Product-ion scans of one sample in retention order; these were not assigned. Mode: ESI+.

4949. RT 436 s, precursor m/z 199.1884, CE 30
```
74.0965 ... 1
199.1889 ... 100
```

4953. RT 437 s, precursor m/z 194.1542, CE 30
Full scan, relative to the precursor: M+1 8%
```
98.0600 ... 2
104.0707 ... 2
129.0730 ... 1
135.0442 ... 2
194.1541 ... 100
```

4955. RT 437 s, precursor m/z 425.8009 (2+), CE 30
```
81.0699 ... 3
86.0966 ... 11
95.0858 ... 3
124.9999 ... 4
175.1487 ... 4
184.0736 ... 100
331.2634 ... 9
387.2896 ... 9
425.8023 ... 8
667.5312 ... 8
```

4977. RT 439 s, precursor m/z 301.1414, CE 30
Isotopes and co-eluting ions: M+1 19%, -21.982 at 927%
```
106.0653 ... 1
301.1427 ... 100
```

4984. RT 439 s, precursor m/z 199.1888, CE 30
```
74.0965 ... 2
199.1889 ... 100
```

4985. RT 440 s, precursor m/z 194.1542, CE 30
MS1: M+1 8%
```
98.0600 ... 1
104.0706 ... 3
129.0731 ... 1
135.0442 ... 3
194.1542 ... 100
```

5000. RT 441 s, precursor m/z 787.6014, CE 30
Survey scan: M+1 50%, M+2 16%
```
184.0734 ... 1
196.8902 ... 1
196.9128 ... 1
787.6006 ... 100
```

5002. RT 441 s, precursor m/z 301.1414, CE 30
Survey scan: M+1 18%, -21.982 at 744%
```
301.1423 ... 100
301.1848 ... 1
```

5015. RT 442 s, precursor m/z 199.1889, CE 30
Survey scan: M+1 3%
```
74.0965 ... 1
100.0757 ... 1
199.1889 ... 100
```

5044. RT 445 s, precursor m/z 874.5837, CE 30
```
534.2583 ... 24
535.2612 ... 39
536.2643 ... 22
593.2738 ... 17
594.2777 ... 63
595.2814 ... 100
596.2851 ... 61
694.6624 ... 38
712.6725 ... 17
874.5834 ... 75
```

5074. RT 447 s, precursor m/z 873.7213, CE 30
```
460.2217 ... 5
461.2267 ... 5
533.2548 ... 14
534.2581 ... 39
535.2610 ... 31
592.2692 ... 6
593.2737 ... 42
594.2780 ... 100
595.2817 ... 78
693.6591 ... 6
```

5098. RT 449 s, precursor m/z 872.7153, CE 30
```
459.2187 ... 6
460.2228 ... 11
461.2305 ... 6
462.2370 ... 3
520.2430 ... 4
533.2551 ... 44
534.2582 ... 67
592.2687 ... 19
593.2744 ... 91
594.2792 ... 100
```

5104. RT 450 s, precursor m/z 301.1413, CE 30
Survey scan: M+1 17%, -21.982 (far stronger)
```
106.0652 ... 1
301.1426 ... 100
```

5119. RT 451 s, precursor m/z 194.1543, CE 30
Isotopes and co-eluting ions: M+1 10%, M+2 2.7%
```
98.0601 ... 1
104.0708 ... 3
129.0730 ... 1
135.0441 ... 3
194.1541 ... 100
```

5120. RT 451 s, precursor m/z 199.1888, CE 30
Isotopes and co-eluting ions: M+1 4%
```
74.0966 ... 2
199.1889 ... 100
```

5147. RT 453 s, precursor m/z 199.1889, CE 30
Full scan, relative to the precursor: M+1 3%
```
74.0966 ... 2
199.1890 ... 100
```

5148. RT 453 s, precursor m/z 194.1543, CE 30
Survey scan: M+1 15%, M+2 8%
```
98.0603 ... 2
104.0708 ... 4
129.0728 ... 2
135.0442 ... 3
194.1541 ... 100
```

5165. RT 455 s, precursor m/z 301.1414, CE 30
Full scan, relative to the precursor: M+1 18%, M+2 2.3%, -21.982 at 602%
```
219.1850 ... 1
301.1420 ... 100
```

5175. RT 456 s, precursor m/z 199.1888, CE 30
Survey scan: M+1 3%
```
74.0965 ... 1
199.1888 ... 100
```

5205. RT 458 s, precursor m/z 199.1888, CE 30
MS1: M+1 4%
```
74.0964 ... 1
100.0757 ... 1
199.1889 ... 100
```

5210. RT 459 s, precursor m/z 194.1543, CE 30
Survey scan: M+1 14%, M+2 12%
```
98.0596 ... 1
104.0708 ... 5
129.0729 ... 1
135.0442 ... 3
194.1542 ... 100
```

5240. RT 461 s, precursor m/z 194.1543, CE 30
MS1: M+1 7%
```
98.0602 ... 1
104.0708 ... 6
129.0730 ... 3
135.0440 ... 4
194.1542 ... 100
```

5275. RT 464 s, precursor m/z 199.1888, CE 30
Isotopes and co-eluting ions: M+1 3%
```
74.0966 ... 1
100.0755 ... 1
199.1889 ... 100
```

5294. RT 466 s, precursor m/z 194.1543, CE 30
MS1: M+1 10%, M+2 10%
```
98.0601 ... 2
104.0708 ... 4
129.0733 ... 1
135.0442 ... 3
194.1542 ... 100
```

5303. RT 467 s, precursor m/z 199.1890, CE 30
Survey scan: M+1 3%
```
74.0967 ... 2
83.0855 ... 1
199.1890 ... 100
```

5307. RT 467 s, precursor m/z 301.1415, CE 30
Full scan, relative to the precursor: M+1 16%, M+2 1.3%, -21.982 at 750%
```
217.9796 ... 1
301.1423 ... 100
```

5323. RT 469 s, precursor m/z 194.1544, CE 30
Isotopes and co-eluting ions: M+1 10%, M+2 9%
```
98.0603 ... 1
104.0708 ... 4
129.0731 ... 2
135.0442 ... 3
194.1541 ... 100
```

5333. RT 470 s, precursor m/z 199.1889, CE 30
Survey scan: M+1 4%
```
74.0965 ... 1
100.0758 ... 1
199.1890 ... 100
```

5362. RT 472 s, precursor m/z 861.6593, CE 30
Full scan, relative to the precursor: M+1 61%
```
465.2826 ... 5
861.6585 ... 100
```

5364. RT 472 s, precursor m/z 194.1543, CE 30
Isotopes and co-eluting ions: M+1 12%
```
98.0602 ... 2
104.0707 ... 5
129.0731 ... 1
135.0441 ... 3
194.1542 ... 100
```

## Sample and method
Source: Arabidopsis thaliana
MS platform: Thermo Q Exactive HF hybrid Orbitrap
Sample: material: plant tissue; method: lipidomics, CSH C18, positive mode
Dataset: Arabidopsis Nit1 knockout metabolomics
Accession: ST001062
